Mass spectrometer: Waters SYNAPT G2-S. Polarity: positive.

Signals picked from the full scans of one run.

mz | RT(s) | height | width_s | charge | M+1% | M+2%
160.990 | 79 | 4.8e2 | 21 | - | - | -
185.985 | 79 | 3.8e2 | 71 | - | - | -
140.963 | 79 | 3.5e2 | 25 | - | - | -
127.980 | 79 | 3.4e2 | 63 | - | - | -
227.974 | 79 | 2.8e2 | 28 | - | - | -
285.884 | 79 | 2.7e2 | 44 | - | - | -
135.946 | 79 | 2.4e2 | 28 | - | - | -
109.970 | 79 | 2.2e2 | 96 | - | - | -
145.017 | 79 | 2.1e2 | 16 | - | - | -
202.896 | 79 | 2.0e2 | 28 | - | - | -
187.005 | 79 | 1.5e2 | 20 | - | - | -
209.965 | 82 | 3.2e3 | 56 | - | - | -
287.942 | 82 | 3.0e3 | 44 | - | - | -
150.915 | 82 | 1.3e3 | 53 | - | - | -
270.022 | 82 | 9.5e2 | 36 | - | - | -
156.975 | 82 | 7.5e2 | 43 | - | - | -
160.965 | 82 | 6.8e2 | 49 | - | - | -
269.919 | 82 | 6.8e2 | 15 | - | - | -
214.916 | 82 | 5.9e2 | 36 | - | - | -
307.863 | 82 | 4.5e2 | 33 | - | - | -
289.940 | 82 | 4.1e2 | 28 | - | - | -
156.962 | 82 | 3.7e2 | 36 | - | - | -
262.857 | 82 | 3.2e2 | 28 | - | - | -
246.862 | 82 | 3.0e2 | 48 | - | - | -
234.953 | 82 | 2.9e2 | 31 | - | - | -
243.898 | 82 | 2.8e2 | 68 | - | - | -
285.946 | 82 | 2.6e2 | 28 | - | - | -
197.904 | 82 | 2.0e2 | 33 | - | - | -
149.953 | 82 | 1.6e2 | 36 | - | - | -
229.900 | 87 | 1.6e3 | 49 | - | - | -
195.064 | 87 | 9.1e2 | 20 | - | - | -
111.969 | 87 | 8.2e2 | 31 | - | - | -
184.884 | 87 | 5.4e2 | 28 | - | - | -
328.968 | 87 | 4.8e2 | 36 | - | - | -
313.881 | 87 | 4.1e2 | 41 | - | - | -
357.841 | 87 | 4.1e2 | 64 | - | - | -
144.992 | 87 | 3.8e2 | 132 | - | - | -
288.922 | 87 | 3.0e2 | 36 | - | - | -
134.943 | 87 | 3.0e2 | 44 | - | - | -
278.989 | 87 | 2.8e2 | 31 | - | - | -
